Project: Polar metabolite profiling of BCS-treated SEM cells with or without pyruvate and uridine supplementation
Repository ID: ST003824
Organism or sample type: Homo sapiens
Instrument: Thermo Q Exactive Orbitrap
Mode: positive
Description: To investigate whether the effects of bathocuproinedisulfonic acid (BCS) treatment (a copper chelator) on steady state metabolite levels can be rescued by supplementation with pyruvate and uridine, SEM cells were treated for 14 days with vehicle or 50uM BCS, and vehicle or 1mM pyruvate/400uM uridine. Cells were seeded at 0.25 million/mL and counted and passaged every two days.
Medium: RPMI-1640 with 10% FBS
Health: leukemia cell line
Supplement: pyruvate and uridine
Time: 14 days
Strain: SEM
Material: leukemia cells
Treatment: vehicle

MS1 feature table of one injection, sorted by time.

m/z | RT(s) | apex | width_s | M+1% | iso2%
173.037 | 197 | 5.3e4 | 7 | - | -
240.086 | 198 | 2.4e5 | 16 | - | -
942.811 | 198 | 1.5e5 | 21 | 51 | 45
154.086 | 198 | 9.5e4 | 45 | - | -
290.122 | 198 | 8.1e4 | 24 | - | -
232.081 | 198 | 7.5e4 | 16 | - | -
932.825 | 198 | 4.8e4 | 9 | - | -
277.199 | 198 | 4.1e4 | 16 | - | -
239.175 | 200 | 9.6e4 | 16 | - | -
148.096 | 200 | 9.1e4 | 18 | - | -
187.071 | 200 | 7.4e4 | 18 | - | -
914.839 | 200 | 7.2e4 | 16 | - | -
600.058 | 200 | 7.0e4 | 30 | - | -
537.165 | 200 | 5.4e4 | 109 | - | -
528.909 | 200 | 5.3e4 | 15 | - | -
147.080 | 200 | 5.0e4 | 45 | - | -
164.066 | 200 | 4.7e4 | 15 | - | -
110.060 | 200 | 4.3e4 | 12 | - | -
327.076 | 200 | 4.0e4 | 12 | - | -
325.101 | 201 | 8.5e4 | 31 | - | -
140.070 | 201 | 7.2e4 | 19 | - | -
448.231 | 201 | 7.2e4 | 84 | - | -
97.651 | 201 | 7.0e4 | 16 | - | -
457.302 | 201 | 6.6e4 | 82 | - | -
531.407 | 201 | 6.3e4 | 93 | - | -
140.034 | 201 | 6.2e4 | 7 | - | -
758.211 | 201 | 4.3e4 | 6 | - | -
240.152 | 201 | 4.2e4 | 30 | - | -
165.091 | 201 | 3.9e4 | 16 | - | -
250.987 | 203 | 4.0e5 | 90 | - | -
438.376 | 203 | 6.3e4 | 151 | - | -
162.076 | 203 | 5.9e4 | 21 | - | -
555.923 | 203 | 5.7e4 | 19 | - | -
285.205 | 203 | 4.8e4 | 123 | - | -
228.268 | 203 | 4.6e4 | 6 | - | -
901.854 | 203 | 4.4e4 | 16 | - | -
599.055 | 204 | 2.9e5 | 27 | - | -
253.127 | 204 | 1.3e5 | 43 | - | -
185.055 | 204 | 9.9e4 | 12 | - | -
270.154 | 204 | 7.9e4 | 36 | - | -
559.994 | 204 | 6.2e4 | 40 | - | -
482.403 | 204 | 5.6e4 | 73 | - | -
158.190 | 204 | 5.1e4 | 10 | - | -
207.159 | 204 | 4.9e4 | 66 | - | -
216.122 | 204 | 4.1e4 | 15 | - | -
197.117 | 204 | 4.1e4 | 13 | - | -
137.071 | 206 | 1.1e5 | 21 | - | -
147.076 | 206 | 1.1e5 | 18 | - | -
926.817 | 206 | 1.1e5 | 21 | - | -
193.158 | 206 | 9.4e4 | 100 | - | -
425.986 | 206 | 6.8e4 | 38 | - | -
557.990 | 206 | 6.5e4 | 29 | - | -
125.107 | 206 | 6.4e4 | 22 | - | -
112.075 | 206 | 4.7e4 | 106 | - | -
124.075 | 206 | 4.6e4 | 27 | - | -
193.001 | 206 | 4.5e4 | 12 | - | -
294.205 | 206 | 4.2e4 | 54 | - | -
662.016 | 207 | 1.3e5 | 24 | - | -
900.851 | 207 | 1.2e5 | 19 | - | -
343.003 | 207 | 9.7e4 | 25 | - | -
190.049 | 207 | 8.1e4 | 112 | - | -
329.096 | 207 | 7.8e4 | 16 | - | -
272.060 | 207 | 7.3e4 | 12 | - | -
383.215 | 207 | 6.6e4 | 90 | - | -
121.076 | 207 | 5.8e4 | 12 | - | -
524.957 | 207 | 5.7e4 | 21 | - | -
273.071 | 207 | 5.3e4 | 12 | - | -
280.161 | 207 | 4.8e4 | 60 | - | -
905.888 | 209 | 3.5e5 | 25 | 38 | 33
136.061 | 209 | 2.3e5 | 24 | - | -
241.059 | 209 | 1.5e5 | 37 | - | -
347.143 | 209 | 1.2e5 | 18 | - | -
913.842 | 209 | 1.2e5 | 22 | - | -
97.652 | 209 | 1.1e5 | 15 | - | -
284.075 | 209 | 9.2e4 | 28 | - | -
393.063 | 209 | 8.6e4 | 16 | - | -
271.044 | 209 | 8.2e4 | 15 | - | -
100.039 | 209 | 7.7e4 | 16 | - | -
126.055 | 209 | 7.3e4 | 38 | - | -
353.115 | 209 | 7.1e4 | 21 | - | -
85.028 | 209 | 6.7e4 | 28 | - | -
327.046 | 209 | 6.0e4 | 12 | - | -
187.107 | 209 | 6.0e4 | 13 | - | -
328.108 | 209 | 5.9e4 | 73 | - | -
204.122 | 209 | 5.8e4 | 91 | - | -
243.054 | 209 | 5.6e4 | 75 | - | -
808.958 | 209 | 5.2e4 | 10 | - | -
384.293 | 209 | 5.2e4 | 120 | - | -
238.089 | 209 | 5.0e4 | 10 | - | -
445.175 | 209 | 4.7e4 | 28 | - | -
363.170 | 209 | 4.7e4 | 38 | - | -
87.044 | 209 | 4.4e4 | 15 | - | -
894.844 | 210 | 2.3e5 | 22 | 46 | 55
876.913 | 210 | 1.6e5 | 29 | - | -
169.060 | 210 | 1.4e5 | 12 | - | -
442.910 | 210 | 8.5e4 | 66 | - | -
422.975 | 210 | 8.4e4 | 66 | - | -
214.071 | 210 | 7.5e4 | 35 | - | -
206.066 | 210 | 6.5e4 | 25 | - | -
134.081 | 210 | 6.3e4 | 7 | - | -
